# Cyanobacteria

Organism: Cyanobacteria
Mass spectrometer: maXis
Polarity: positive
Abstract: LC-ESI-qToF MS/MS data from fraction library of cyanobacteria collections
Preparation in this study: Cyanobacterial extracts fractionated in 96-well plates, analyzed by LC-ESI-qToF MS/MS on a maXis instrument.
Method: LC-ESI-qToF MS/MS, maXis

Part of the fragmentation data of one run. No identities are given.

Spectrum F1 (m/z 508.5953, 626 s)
(226.9532,522); (227.9452,302); (258.8654,320); (287.1470,333); (467.3560,855); (488.4775,352); (492.6692,308); (498.5349,314); (506.5616,999); (506.8786,345).

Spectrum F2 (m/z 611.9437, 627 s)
(158.9668,626); (226.9521,999); (301.7235,554); (451.9425,602); (456.8464,626); (540.8856,530); (578.2724,530); (582.4052,542); (595.4684,566); (609.3692,578).

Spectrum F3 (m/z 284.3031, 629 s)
(82.9378,457); (123.1186,468); (159.1580,574); (163.1088,457); (171.0360,521); (209.2402,489); (217.1165,500); (220.0179,468); (221.2268,521); (251.1994,999).

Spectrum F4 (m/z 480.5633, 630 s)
(144.0755,759); (184.8833,888); (242.2890,833); (263.1615,870); (268.3033,814); (340.3737,795); (381.3088,851); (441.2861,759); (465.4726,999); (477.3493,777).

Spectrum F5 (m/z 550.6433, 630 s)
(272.6989,167); (282.3118,139); (298.3485,230); (508.3417,148); (509.3155,999); (510.3198,339); (511.2938,139); (518.9995,173); (548.3714,266); (548.6109,221).

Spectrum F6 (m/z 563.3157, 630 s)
(158.9639,352); (226.9544,736); (362.9243,999); (430.9155,522); (435.2493,587); (447.2216,356); (448.2538,405); (461.2313,429); (535.2635,364); (535.3034,518).

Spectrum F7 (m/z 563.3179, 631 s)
(226.9510,492); (362.9270,999); (430.9143,551); (435.2567,556); (447.2198,421); (534.2642,456); (535.2734,610); (535.3083,556); (560.3881,300); (561.2778,518).

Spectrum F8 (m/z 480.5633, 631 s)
(226.9523,386); (241.2710,366); (242.2922,465); (256.2983,386); (371.1674,376); (441.3062,999); (442.2982,445); (442.3537,376); (451.5337,376); (478.5502,376).

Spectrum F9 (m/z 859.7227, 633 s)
(158.9635,91); (226.9485,113); (438.4971,207); (439.5059,99); (441.2974,116); (494.5722,119); (522.5970,999); (523.5997,261); (583.8727,94); (859.7181,150).

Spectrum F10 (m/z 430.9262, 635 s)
(158.9626,110); (226.9511,999); (227.9590,62); (228.9589,100); (294.9434,89); (311.2884,64); (320.8553,82); (411.3626,69); (413.3670,61); (429.3168,74).

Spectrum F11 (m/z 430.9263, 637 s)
(81.0690,42); (158.9647,104); (173.1323,48); (226.9520,999); (227.9576,65); (294.9394,59); (362.9228,104); (385.3472,45); (394.3578,48); (428.2909,50).

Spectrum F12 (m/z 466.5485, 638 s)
(111.1160,722); (184.8861,666); (211.0955,638); (214.2530,666); (303.2232,625); (329.2427,625); (353.8020,611); (464.2406,694); (464.3163,999); (464.5197,860).

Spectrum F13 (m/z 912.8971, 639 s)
(227.9589,80); (383.1572,89); (494.5651,999); (494.7653,77); (495.5686,435); (496.5675,145); (522.5955,108); (570.4909,72); (676.3093,77); (909.6448,173).

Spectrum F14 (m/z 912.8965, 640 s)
(226.9532,159); (242.9281,65); (362.9265,58); (430.9207,68); (494.5660,999); (495.5672,357); (496.5739,107); (522.5889,130); (566.8817,55); (910.6669,81).

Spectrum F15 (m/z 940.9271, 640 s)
(226.9536,203); (262.8974,64); (352.8560,76); (430.9143,71); (522.5953,999); (523.5967,233); (566.8908,142); (571.1478,65); (634.8692,72); (770.8583,78).

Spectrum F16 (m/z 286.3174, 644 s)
(116.9509,63); (195.1306,51); (213.2112,59); (239.1520,51); (240.2334,51); (243.8891,166); (263.8850,53); (283.8893,53); (284.2960,999); (284.3292,173).

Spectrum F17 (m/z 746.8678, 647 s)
(226.9540,99); (430.9182,93); (460.3974,134); (524.8295,64); (657.5535,77); (659.5249,66); (694.3578,71); (709.3805,999); (710.3866,370); (711.3787,150).

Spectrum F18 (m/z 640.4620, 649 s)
(158.9752,431); (173.1598,491); (294.9361,431); (301.2172,388); (348.7933,396); (371.1714,413); (570.3405,405); (637.4896,577); (637.9657,999); (638.4573,569).

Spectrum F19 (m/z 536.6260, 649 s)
(184.8864,412); (265.9523,431); (268.8780,541); (441.2923,422); (453.7851,669); (520.5693,522); (520.5978,889); (520.8293,513); (533.3274,999); (534.5940,568).

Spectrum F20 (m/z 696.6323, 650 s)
(162.1147,132); (226.9512,341); (446.3812,176); (458.3864,215); (460.4014,999); (461.3999,471); (693.2488,126); (694.4698,132); (694.5743,122); (694.6043,140).

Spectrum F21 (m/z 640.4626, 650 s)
(158.9624,824); (226.9517,741); (285.0007,556); (362.9324,752); (372.1767,752); (574.3141,566); (618.0185,659); (629.9589,999); (637.3728,587); (637.9655,947).

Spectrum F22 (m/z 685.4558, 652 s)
(226.9536,540); (236.1470,358); (243.1198,302); (427.2535,289); (467.3367,383); (468.7747,352); (474.3781,371); (509.1449,295); (522.5884,339); (683.4354,999).

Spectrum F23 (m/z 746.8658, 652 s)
(226.9553,25); (362.9293,26); (653.3149,48); (693.3444,70); (694.3450,29); (709.3799,999); (709.4962,28); (710.3811,293); (711.3785,136); (744.8431,45).

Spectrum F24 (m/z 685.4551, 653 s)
(158.9665,312); (200.9475,319); (226.9517,754); (362.9275,334); (400.3256,212); (412.2306,215); (430.9175,267); (524.8331,238); (620.4526,227); (683.4382,999).

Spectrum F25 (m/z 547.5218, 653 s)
(184.8889,753); (243.1203,901); (245.1102,803); (296.2981,803); (297.3403,753); (320.3415,999); (544.3369,835); (545.3760,868); (545.4973,835); (545.5472,786).

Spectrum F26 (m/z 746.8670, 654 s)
(195.1004,24); (226.9544,27); (460.4004,28); (693.3445,38); (695.3620,24); (709.3806,999); (710.3840,334); (711.3768,111); (744.6234,24); (744.8333,33).

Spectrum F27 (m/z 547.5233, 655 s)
(158.9620,309); (184.8884,316); (243.9456,316); (298.3444,460); (412.1284,323); (415.1193,345); (545.3669,999); (545.4812,589); (545.5396,424); (545.5988,474).

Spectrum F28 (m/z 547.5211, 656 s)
(156.1091,416); (262.9216,335); (456.8331,321); (469.3203,350); (476.2914,372); (481.2578,423); (513.3457,452); (544.5396,401); (545.3633,890); (545.4877,999).

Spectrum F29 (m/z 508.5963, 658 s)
(137.1333,612); (226.9519,586); (234.9751,640); (282.3049,720); (349.2041,586); (371.1577,999); (381.3271,692); (505.5041,573); (506.3477,799); (506.5705,640).

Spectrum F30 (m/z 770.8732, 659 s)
(158.9633,281); (226.9492,999); (362.9255,304); (417.0145,146); (430.9104,275); (473.0659,170); (498.8989,410); (566.8867,139); (634.8774,176); (702.8652,248).

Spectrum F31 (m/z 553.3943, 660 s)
(226.2598,78); (254.2807,68); (299.3604,77); (456.3189,88); (470.3650,70); (520.2592,71); (550.5062,83); (550.6267,999); (551.3455,108); (551.6276,906).

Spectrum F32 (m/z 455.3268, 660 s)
(147.1224,54); (218.9295,50); (226.9552,51); (243.2901,49); (262.0290,49); (315.1613,48); (320.8665,99); (430.9008,51); (452.5180,999); (453.5199,770).

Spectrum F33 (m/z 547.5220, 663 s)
(246.2661,344); (261.0211,364); (270.3138,516); (283.3051,370); (304.9742,331); (503.1972,410); (517.4705,324); (545.3648,397); (545.4966,999); (545.5747,794).

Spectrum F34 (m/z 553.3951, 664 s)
(420.8851,86); (431.1520,73); (455.3182,85); (456.3079,74); (550.5042,150); (550.6274,999); (551.3533,196); (551.4327,95); (551.6284,329); (551.8299,73).

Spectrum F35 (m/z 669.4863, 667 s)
(158.9631,331); (226.9504,999); (362.9281,672); (430.9103,413); (498.9039,351); (666.4382,365); (666.9908,418); (667.4064,307); (667.5205,279); (667.8980,288).

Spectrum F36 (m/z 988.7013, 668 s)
(226.9521,137); (342.2255,129); (344.2200,203); (430.9597,107); (522.6061,115); (709.3815,999); (710.3793,379); (711.3801,488); (712.3840,275); (713.3970,106).

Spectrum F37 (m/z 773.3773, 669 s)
(147.1203,181); (226.9510,999); (360.9548,201); (417.0068,198); (430.9112,725); (473.0722,328); (498.9016,466); (566.8904,298); (634.8765,289); (771.4808,240).

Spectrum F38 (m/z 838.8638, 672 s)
(122.0607,71); (158.9632,126); (226.9522,999); (227.9616,88); (362.9301,137); (430.9111,122); (566.8867,245); (634.8777,118); (702.8683,124); (770.9184,87).

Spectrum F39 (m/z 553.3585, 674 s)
(226.9474,30); (235.0442,22); (385.1578,29); (441.2157,172); (442.2161,73); (497.2792,999); (498.2822,386); (499.2885,106); (550.6315,210); (551.6305,120).

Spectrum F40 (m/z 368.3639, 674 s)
(200.9613,108); (209.8163,93); (282.3156,999); (283.3208,304); (308.3313,547); (309.3411,161); (320.8456,114); (326.3430,843); (327.3492,293); (351.3541,116).

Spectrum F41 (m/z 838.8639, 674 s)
(158.9671,163); (226.9514,999); (430.9147,524); (498.2830,129); (498.9052,121); (566.8882,289); (567.9000,144); (634.8763,119); (702.8605,320); (838.8547,148).

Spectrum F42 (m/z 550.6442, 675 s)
(226.9523,101); (254.2790,69); (282.3139,130); (441.2118,122); (497.2783,999); (498.2794,239); (547.5084,122); (548.5085,168); (548.5793,112); (548.6207,94).

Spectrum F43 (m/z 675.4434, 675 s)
(146.1194,999); (219.1007,375); (226.9482,638); (233.0729,354); (268.9603,354); (472.9094,524); (671.6047,475); (672.5078,375); (672.6345,432); (672.7783,425).

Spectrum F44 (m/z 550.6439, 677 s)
(226.9486,210); (282.3133,238); (298.3486,205); (497.2769,905); (498.2829,380); (547.5002,999); (548.3359,345); (548.4446,205); (548.5087,593); (548.6001,332).

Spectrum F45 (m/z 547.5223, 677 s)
(190.1227,296); (270.3108,296); (282.2847,381); (298.3478,480); (464.5126,296); (494.2604,342); (528.3835,368); (545.3650,644); (545.4009,368); (545.4842,999).

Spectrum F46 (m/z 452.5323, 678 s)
(202.2127,750); (214.2485,892); (229.2362,875); (245.9483,910); (283.1619,963); (336.0655,767); (404.3320,785); (416.7549,963); (450.2401,999); (450.3707,785).

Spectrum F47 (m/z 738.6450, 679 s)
(226.9497,775); (236.1495,700); (456.3658,616); (457.3673,462); (474.3802,999); (475.3831,635); (499.3814,495); (500.3927,691); (648.5311,686); (736.6153,934).

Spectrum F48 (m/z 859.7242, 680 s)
(226.9512,999); (253.0692,651); (272.0520,802); (320.8615,642); (377.2647,874); (378.2583,526); (379.2140,473); (391.2879,606); (430.9131,517); (519.3649,508).

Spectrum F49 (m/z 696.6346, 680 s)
(158.9633,169); (226.9504,280); (233.1826,166); (236.1671,166); (430.9030,176); (446.3798,469); (458.3852,524); (460.3977,999); (556.8647,182); (693.4762,179).

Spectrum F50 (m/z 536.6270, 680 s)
(226.9512,510); (256.2729,521); (257.2679,510); (261.1639,641); (270.3181,901); (282.3136,510); (296.2221,576); (425.3391,510); (521.6081,554); (534.5981,999).

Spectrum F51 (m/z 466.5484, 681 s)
(158.9641,335); (226.9521,999); (266.1273,375); (351.1979,352); (362.9338,431); (401.2538,312); (463.2828,641); (463.7726,437); (464.2984,375); (464.5211,375).

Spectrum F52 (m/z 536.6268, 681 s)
(166.1629,675); (173.1298,675); (226.9476,999); (243.1729,716); (284.3326,661); (361.7973,743); (371.1606,634); (469.3297,743); (499.2836,702); (533.3930,729).

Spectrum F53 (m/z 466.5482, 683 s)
(158.9678,577); (177.0110,477); (226.9518,832); (228.2286,610); (242.2491,488); (242.2862,999); (256.2667,522); (284.8194,544); (464.3137,511); (464.4866,477).

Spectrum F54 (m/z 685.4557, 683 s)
(228.1505,455); (241.1940,475); (243.0085,534); (379.9206,693); (446.3857,811); (474.3787,999); (615.5822,475); (621.4791,801); (682.6431,841); (683.4301,781).

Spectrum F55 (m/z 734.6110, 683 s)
(226.9507,552); (236.1511,635); (456.3662,432); (474.3782,999); (482.3861,372); (500.3924,498); (647.5198,441); (648.5215,281); (660.5565,412); (732.8419,455).

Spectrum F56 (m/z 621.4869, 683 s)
(138.0320,756); (211.0572,684); (226.9489,810); (256.2604,693); (311.2914,693); (340.3590,819); (407.2781,999); (603.4585,837); (618.4526,972); (619.4542,612).

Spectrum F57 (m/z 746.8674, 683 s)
(461.4087,22); (653.3159,40); (693.3427,87); (694.3591,21); (709.3810,999); (710.3870,315); (711.3781,125); (744.6061,21); (744.8270,30).

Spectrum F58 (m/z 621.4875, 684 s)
(211.0561,999); (226.9565,580); (311.2917,925); (323.1808,395); (340.3611,463); (366.2357,586); (407.2812,759); (533.3907,450); (618.4186,500); (619.6390,481).

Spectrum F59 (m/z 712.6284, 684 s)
(144.1026,88); (158.9623,151); (236.1489,556); (263.1259,95); (446.3475,88); (456.3690,311); (457.3665,88); (474.3786,999); (475.3847,339); (710.5986,414).

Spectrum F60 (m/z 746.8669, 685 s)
(158.9724,28); (460.4023,44); (494.5716,27); (653.3073,32); (693.3522,58); (694.3567,22); (709.3797,999); (710.3838,336); (711.3779,135); (744.8364,23).

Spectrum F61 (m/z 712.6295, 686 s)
(144.0999,84); (226.9497,68); (236.1496,464); (456.3721,208); (457.3640,96); (474.3800,999); (475.3847,409); (488.3893,70); (545.3998,65); (710.5897,314).

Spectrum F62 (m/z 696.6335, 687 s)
(158.9639,248); (226.9462,297); (311.2916,188); (458.3744,556); (460.3988,999); (461.4013,718); (552.3270,184); (576.8670,195); (692.7925,184); (694.6556,184).

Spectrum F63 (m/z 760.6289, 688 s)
(226.9493,151); (391.2805,128); (417.2943,129); (420.8773,147); (500.3932,339); (621.4645,117); (673.5382,999); (674.5430,478); (686.5652,232); (758.5927,210).

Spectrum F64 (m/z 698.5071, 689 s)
(158.9648,312); (226.9522,807); (311.2962,137); (362.9309,190); (430.9129,332); (446.3880,177); (460.3946,152); (498.8972,232); (659.2709,157); (696.6122,999).

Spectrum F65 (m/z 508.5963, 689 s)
(158.9671,737); (164.9156,712); (200.1973,662); (243.9435,737); (270.3179,999); (271.8004,624); (284.3353,712); (371.1697,674); (469.3306,911); (504.8340,649).

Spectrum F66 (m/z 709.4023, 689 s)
(226.9526,93); (236.1515,686); (371.1720,120); (456.3710,275); (472.3660,77); (474.3764,999); (488.3997,80); (619.5042,86); (632.5550,79); (707.4949,84).

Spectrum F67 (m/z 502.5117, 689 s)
(110.0861,305); (158.9613,477); (184.8935,277); (185.8910,283); (226.9515,999); (253.2328,327); (270.3310,266); (435.1626,333); (437.2258,250); (500.5167,772).

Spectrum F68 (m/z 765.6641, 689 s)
(144.1044,272); (226.9513,665); (236.1487,376); (362.9245,314); (430.9165,361); (500.3938,999); (501.3964,523); (674.5361,292); (761.6059,579); (762.6164,344).

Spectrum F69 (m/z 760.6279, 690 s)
(226.9524,196); (236.1479,151); (500.3971,547); (673.5375,999); (674.5453,402); (686.5682,152); (687.5687,310); (757.5127,124); (757.6822,109); (758.5905,105).

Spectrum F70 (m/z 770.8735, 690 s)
(226.9513,999); (296.0988,93); (362.9313,105); (430.9158,252); (473.0758,103); (498.9004,400); (566.8896,139); (634.8680,216); (702.8644,142); (766.6447,124).

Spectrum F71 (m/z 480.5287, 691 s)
(111.0779,221); (228.2299,999); (229.2323,243); (244.0205,212); (256.2616,619); (272.3374,212); (284.2928,433); (416.3573,208); (442.0646,217); (478.5324,221).

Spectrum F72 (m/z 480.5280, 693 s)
(125.0960,364); (200.2031,337); (256.2673,999); (257.2660,793); (279.1414,324); (312.3169,311); (326.3456,317); (333.3063,317); (477.3056,311); (478.5591,370).

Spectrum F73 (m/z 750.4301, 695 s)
(226.9561,185); (430.9052,144); (494.5728,129); (695.3602,123); (709.3810,999); (710.3823,609); (711.3812,715); (712.3847,286); (746.8469,321); (747.8521,250).

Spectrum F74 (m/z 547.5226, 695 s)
(230.9396,696); (243.9403,651); (252.8822,787); (328.8749,742); (443.3177,681); (462.9686,787); (479.0910,620); (544.5396,999); (545.3555,787); (545.4996,711).

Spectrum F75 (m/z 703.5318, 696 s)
(158.9643,345); (226.9529,826); (362.9291,664); (430.9135,999); (479.2631,217); (498.9053,354); (566.8882,329); (591.3881,321); (592.3953,170); (701.4047,200).

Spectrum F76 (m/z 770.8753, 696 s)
(158.9662,310); (226.9533,999); (362.9222,307); (430.9151,346); (498.9027,739); (566.8870,162); (634.8740,354); (703.5214,196); (766.6439,271); (768.6454,171).

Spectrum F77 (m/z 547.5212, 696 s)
(140.9636,561); (263.1298,510); (298.3589,714); (421.3558,489); (453.8209,550); (503.5012,642); (544.5040,612); (544.5398,683); (545.3726,999); (545.5510,826).

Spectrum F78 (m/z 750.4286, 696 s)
(226.9486,86); (695.3446,76); (709.3832,999); (710.3839,464); (711.3806,456); (712.3781,138); (713.3874,107); (746.8487,186); (747.8442,242); (748.8591,96).

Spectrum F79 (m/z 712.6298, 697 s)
(158.9674,127); (226.9496,110); (236.1494,628); (237.1507,75); (456.3656,219); (457.3705,143); (474.3799,999); (475.3831,232); (476.3931,139); (710.5993,158).

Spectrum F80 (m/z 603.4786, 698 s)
(122.0989,746); (158.9624,522); (226.9536,999); (265.9631,335); (294.9362,388); (444.7137,328); (513.3168,321); (585.5475,350); (599.8828,395); (601.5173,693).

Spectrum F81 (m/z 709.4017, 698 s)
(144.1016,140); (226.9528,185); (236.1494,472); (446.3736,157); (456.3694,181); (466.5396,132); (474.3776,999); (475.3822,198); (705.4838,123); (706.6348,125).

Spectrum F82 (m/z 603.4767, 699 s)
(226.9519,908); (272.1932,454); (284.8125,481); (430.9177,481); (476.3240,454); (501.2686,500); (566.2588,418); (600.5579,999); (601.5250,472); (601.6079,445).

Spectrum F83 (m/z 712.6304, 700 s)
(136.0336,133); (226.9519,240); (236.1492,617); (456.3666,438); (457.3702,289); (474.3781,999); (475.3826,395); (664.4579,150); (709.5199,174); (710.5891,354).

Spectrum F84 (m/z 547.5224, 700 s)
(175.9612,324); (207.1012,999); (226.9554,593); (270.3084,599); (291.1829,351); (298.3436,448); (305.1632,338); (355.3118,344); (543.8951,324); (545.3598,413).

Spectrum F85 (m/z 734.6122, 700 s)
(158.9648,153); (226.9518,333); (236.1489,513); (456.3689,287); (474.3803,999); (475.3799,366); (482.3832,340); (500.3938,976); (647.5225,295); (648.5255,165).

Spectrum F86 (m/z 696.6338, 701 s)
(158.9698,269); (208.0674,320); (226.9501,303); (362.9334,286); (415.3301,539); (446.3896,269); (458.3867,309); (460.3990,999); (461.4020,533); (551.4023,286).

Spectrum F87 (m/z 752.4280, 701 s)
(226.9515,191); (466.5260,132); (550.7249,132); (685.4379,140); (693.3457,200); (709.3817,999); (710.3853,729); (711.3781,731); (712.3794,436); (750.5812,136).

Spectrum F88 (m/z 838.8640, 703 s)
(158.9659,227); (226.9530,999); (294.9386,147); (430.9189,356); (498.9001,194); (566.8867,430); (634.8746,203); (702.8591,177); (703.5023,133); (771.4843,127).

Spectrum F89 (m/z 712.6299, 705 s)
(144.1001,145); (226.9495,201); (236.1481,852); (456.3666,283); (457.3683,102); (474.3770,999); (475.3791,416); (502.4064,126); (575.1111,113); (710.5888,177).

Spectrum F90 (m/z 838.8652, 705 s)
(158.9629,134); (226.9494,999); (362.9282,170); (430.9094,425); (566.8835,431); (567.8980,180); (634.8625,235); (702.8654,250); (705.5065,126); (770.8516,138).

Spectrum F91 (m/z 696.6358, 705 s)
(226.9504,625); (311.2926,407); (415.3377,597); (458.3757,441); (459.3893,608); (460.3972,999); (461.4044,737); (566.8752,424); (693.4617,603); (693.5168,419).

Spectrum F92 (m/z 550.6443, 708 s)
(207.0994,668); (226.9488,400); (254.2836,440); (268.2960,645); (464.5261,382); (547.5027,953); (548.3395,400); (548.5034,999); (548.5787,485); (548.6238,468).

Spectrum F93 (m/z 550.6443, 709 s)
(207.0971,999); (209.1244,318); (254.2837,387); (291.1898,387); (298.3469,445); (347.0117,318); (547.4996,733); (548.3494,318); (548.5153,451); (548.5723,375).

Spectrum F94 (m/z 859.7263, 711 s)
(158.9591,393); (226.9513,477); (320.8536,410); (377.2656,387); (430.9146,539); (437.3528,354); (449.2877,432); (466.5327,999); (645.4947,359); (689.5637,421).

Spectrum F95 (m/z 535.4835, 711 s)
(129.9838,413); (202.9859,405); (275.3370,413); (284.2948,462); (344.2575,438); (494.5259,495); (532.4637,999); (533.3658,677); (533.4555,644); (533.5668,504).

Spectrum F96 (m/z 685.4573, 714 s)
(158.9635,500); (226.9509,999); (446.3796,863); (460.4068,799); (461.3989,636); (496.2574,445); (511.8273,463); (665.4715,608); (681.8705,472); (683.4274,917).

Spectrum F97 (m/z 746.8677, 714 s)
(200.9499,117); (226.9518,231); (327.2005,117); (362.9380,119); (541.7971,128); (709.3840,999); (710.3770,151); (744.6135,147); (744.6803,119); (744.8334,126).

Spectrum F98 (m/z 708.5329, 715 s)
(236.1504,252); (439.1992,474); (474.3764,395); (495.2619,937); (496.2668,435); (551.3244,736); (607.3936,179); (608.3895,163); (663.4498,999); (664.4503,555).

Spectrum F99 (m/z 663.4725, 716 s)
(226.9510,316); (362.9255,256); (430.9029,186); (439.1971,635); (440.2073,504); (441.2189,216); (495.2626,999); (497.2557,218); (551.3224,464); (607.3828,296).

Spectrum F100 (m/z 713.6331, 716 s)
(226.9524,187); (236.1488,386); (237.1533,132); (456.3632,215); (474.3745,999); (475.3798,242); (664.4496,175); (709.5061,157); (710.5095,221); (711.6354,166).

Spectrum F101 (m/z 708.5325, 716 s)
(439.2035,219); (474.3763,94); (495.2658,568); (496.2692,188); (551.3289,310); (552.3323,130); (607.3909,180); (663.4529,999); (664.4551,574); (665.4604,113).

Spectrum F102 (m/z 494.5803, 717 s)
(158.9606,152); (226.9508,999); (240.2608,161); (240.8873,164); (242.2489,367); (256.2643,251); (270.2774,230); (284.3015,158); (492.5150,215); (492.5702,161).

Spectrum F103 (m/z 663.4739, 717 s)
(158.9591,120); (383.1406,232); (439.2028,508); (440.2076,197); (495.2646,999); (496.2686,313); (497.2628,165); (551.3272,258); (577.5226,129); (607.3893,261).

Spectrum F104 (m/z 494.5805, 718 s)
(158.9661,218); (209.1166,138); (226.9534,999); (242.2521,223); (256.2640,133); (270.2792,183); (270.3138,167); (362.9249,178); (492.5518,202); (493.0156,178).

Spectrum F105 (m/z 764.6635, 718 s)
(482.3830,301); (500.3960,999); (501.3998,269); (673.5406,232); (674.5475,168); (686.4392,142); (728.0143,116); (760.6088,299); (761.6092,481); (762.6202,185).

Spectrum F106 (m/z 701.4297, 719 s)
(158.9622,453); (226.9516,999); (362.9277,439); (430.9146,792); (498.9064,555); (685.4515,205); (686.4221,199); (698.4933,350); (698.9927,447); (699.4969,242).

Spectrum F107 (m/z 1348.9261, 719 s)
(226.9538,84); (362.9331,40); (529.9009,29); (566.8949,41); (622.8912,29); (685.4362,999); (686.4399,557); (687.4493,54); (688.4497,38); (1316.0363,28).

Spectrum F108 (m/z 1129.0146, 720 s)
(362.9252,27); (367.1072,25); (456.0982,27); (463.3048,25); (466.5336,999); (467.5363,404); (468.5408,51); (685.4402,58); (686.4337,28); (1125.8486,25).

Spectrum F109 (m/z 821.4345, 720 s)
(161.1070,280); (163.1222,93); (226.9494,265); (434.9130,92); (488.8384,97); (685.3317,95); (685.4342,999); (686.4379,526); (687.4468,103); (726.4465,113).

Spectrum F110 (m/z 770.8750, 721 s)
(108.0812,518); (158.9644,169); (226.9508,999); (430.9105,456); (498.8995,569); (502.3940,180); (566.8939,323); (634.8727,160); (702.8586,167); (767.6600,237).

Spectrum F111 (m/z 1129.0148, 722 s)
(226.9518,116); (327.8489,40); (466.5328,999); (467.5383,410); (468.5383,134); (472.4817,41); (685.4382,53); (954.7926,41); (966.4809,41); (1127.4304,43).

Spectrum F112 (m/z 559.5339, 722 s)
(226.9529,966); (227.9090,770); (267.2114,754); (295.1946,754); (357.1510,770); (358.1935,770); (516.5081,884); (524.4156,999); (543.4337,786); (552.1248,770).

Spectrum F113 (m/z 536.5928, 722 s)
(221.1144,622); (265.9604,530); (280.2987,430); (282.2791,576); (284.2921,999); (285.2985,453); (286.2943,407); (383.4087,415); (532.8712,438); (534.5815,400).

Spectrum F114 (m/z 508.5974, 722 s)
(186.1239,624); (226.9456,916); (228.2275,569); (256.3101,722); (284.3029,624); (339.1693,999); (371.1499,610); (488.5167,652); (506.3496,597); (506.5226,999).

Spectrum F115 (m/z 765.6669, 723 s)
(226.9519,190); (236.1475,311); (430.9231,156); (482.3843,281); (483.3826,120); (500.3924,999); (501.3981,267); (675.5427,160); (761.6083,329); (762.6106,142).

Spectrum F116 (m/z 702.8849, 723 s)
(158.9635,293); (226.9512,831); (294.9415,91); (362.9266,267); (363.9257,87); (430.9128,999); (431.9171,114); (498.9054,103); (566.8820,108); (619.5196,104).

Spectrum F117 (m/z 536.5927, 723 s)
(93.0684,347); (221.1152,534); (226.9474,333); (237.0476,340); (280.8686,367); (282.2742,472); (284.2930,999); (299.3116,430); (534.5673,479); (534.8113,381).

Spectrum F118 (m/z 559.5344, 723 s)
(226.9490,941); (232.1221,643); (278.1802,505); (352.8922,999); (421.1571,505); (425.8914,563); (516.4955,781); (525.4914,528); (557.4916,540); (557.8488,551).
